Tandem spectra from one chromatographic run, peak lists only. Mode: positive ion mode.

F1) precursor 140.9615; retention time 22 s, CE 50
mz;abundance
110.9607;100.0
123.7499;88.0
40.3625;87.2
90.7643;82.2
47.8407;78.4
73.4220;78.1
46.3114;74.5

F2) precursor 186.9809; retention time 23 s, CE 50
mz;abundance
70.0651;100.0
96.4010;99.6
45.5437;92.9
102.4535;91.6
94.1384;90.6
59.9142;89.3
42.8279;85.8
43.9871;81.8

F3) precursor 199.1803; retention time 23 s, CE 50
mz;abundance
49.7406;100.0
95.2145;90.5
58.5871;87.4
48.4583;86.4

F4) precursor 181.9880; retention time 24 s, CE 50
mz;abundance
73.5035;100.0
52.2555;92.0
44.9233;88.3
106.0689;82.5
59.6352;77.4
133.0671;76.9
48.3843;74.1

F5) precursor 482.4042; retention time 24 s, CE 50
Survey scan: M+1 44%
mz;abundance
228.4171;100.0
54.6666;54.2

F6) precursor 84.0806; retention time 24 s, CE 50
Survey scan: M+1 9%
mz;abundance
84.0806;100.0
56.0494;36.0

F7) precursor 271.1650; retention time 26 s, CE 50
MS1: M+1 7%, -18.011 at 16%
mz;abundance
228.4174;100.0
70.0650;19.6
102.4347;15.1
73.2533;13.5
51.9263;11.8

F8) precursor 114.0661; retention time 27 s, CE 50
mz;abundance
44.0494;100.0
114.0661;86.8
40.9720;29.4
57.0253;27.1

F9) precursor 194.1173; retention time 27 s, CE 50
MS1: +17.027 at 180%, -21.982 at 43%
mz;abundance
135.0438;100.0
69.6033;85.1
53.5069;83.5
50.7583;81.6
147.5486;78.0
75.5395;73.1

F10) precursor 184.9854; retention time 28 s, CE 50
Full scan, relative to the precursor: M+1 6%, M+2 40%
mz;abundance
170.3484;100.0
75.2720;99.8

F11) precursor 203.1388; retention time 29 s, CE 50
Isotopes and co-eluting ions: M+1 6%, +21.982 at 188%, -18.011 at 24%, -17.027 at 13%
mz;abundance
86.0958;100.0

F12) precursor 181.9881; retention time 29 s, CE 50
mz;abundance
147.1148;100.0
60.2670;98.8
42.1537;94.7
59.9086;90.5

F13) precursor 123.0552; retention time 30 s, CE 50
mz;abundance
123.0558;100.0
40.0680;21.2

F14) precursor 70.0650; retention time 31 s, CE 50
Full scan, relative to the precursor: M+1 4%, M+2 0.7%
mz;abundance
70.0650;100.0
46.4413;1.5

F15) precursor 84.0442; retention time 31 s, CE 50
mz;abundance
84.0443;100.0
56.0494;47.7

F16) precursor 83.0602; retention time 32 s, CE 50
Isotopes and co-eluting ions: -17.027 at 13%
mz;abundance
83.0603;100.0
42.0338;31.5

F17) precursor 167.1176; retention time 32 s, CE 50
mz;abundance
121.0843;100.0
94.0303;45.0
87.8448;44.9
113.1804;41.2
69.6920;37.9

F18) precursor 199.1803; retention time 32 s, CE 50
mz;abundance
109.1204;100.0
45.3510;99.3

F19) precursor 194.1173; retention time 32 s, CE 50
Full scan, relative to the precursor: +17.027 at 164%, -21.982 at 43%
mz;abundance
135.0449;100.0
49.3425;71.3
109.3134;66.0
176.9799;64.0
44.5106;59.1

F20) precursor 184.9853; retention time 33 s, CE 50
mz;abundance
121.6803;100.0
110.1083;96.6
173.0541;91.4
67.2732;89.4
64.1813;80.4
61.2383;79.2

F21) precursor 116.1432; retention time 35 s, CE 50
mz;abundance
70.0650;100.0

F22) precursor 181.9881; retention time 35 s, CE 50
mz;abundance
125.5895;100.0
61.0614;95.1
57.4417;95.0
63.1624;89.4
99.8921;86.1

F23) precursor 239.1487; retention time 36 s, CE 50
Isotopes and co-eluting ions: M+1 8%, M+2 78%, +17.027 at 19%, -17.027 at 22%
mz;abundance
228.4203;100.0
50.4250;69.6
58.4768;55.1
182.5007;51.9
148.4931;46.0
198.6989;45.1
93.8091;45.0
50.4482;44.8

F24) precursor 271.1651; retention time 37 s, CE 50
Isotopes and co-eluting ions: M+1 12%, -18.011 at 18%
mz;abundance
70.0646;100.0
67.9768;69.4
149.0730;69.0
123.8393;55.9

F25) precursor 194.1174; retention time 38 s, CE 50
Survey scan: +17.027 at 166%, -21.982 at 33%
mz;abundance
135.0439;100.0
132.7038;59.7
102.7317;58.9
103.4985;58.9
65.8633;56.8
118.9116;56.7
53.7784;56.1
56.5594;52.4

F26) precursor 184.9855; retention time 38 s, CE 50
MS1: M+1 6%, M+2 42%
mz;abundance
113.6777;100.0
90.1861;99.1
154.8132;94.5
47.9481;92.6

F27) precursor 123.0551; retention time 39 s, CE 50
mz;abundance
123.0555;100.0
103.0497;25.5
121.5264;24.2
50.3137;24.0
47.5993;22.6

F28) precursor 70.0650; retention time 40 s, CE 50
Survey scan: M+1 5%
mz;abundance
70.0650;100.0
50.7095;1.3

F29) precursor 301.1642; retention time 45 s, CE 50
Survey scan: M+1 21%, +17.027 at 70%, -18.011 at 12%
mz;abundance
228.4237;100.0
205.4348;13.4
125.9651;12.8
105.7383;12.1
65.1399;10.2
66.8396;9.7

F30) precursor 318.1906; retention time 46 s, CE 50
mz;abundance
197.8307;100.0
50.9950;85.9
278.2764;85.9

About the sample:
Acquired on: Thermo Orbitrap Exploris 240
Sample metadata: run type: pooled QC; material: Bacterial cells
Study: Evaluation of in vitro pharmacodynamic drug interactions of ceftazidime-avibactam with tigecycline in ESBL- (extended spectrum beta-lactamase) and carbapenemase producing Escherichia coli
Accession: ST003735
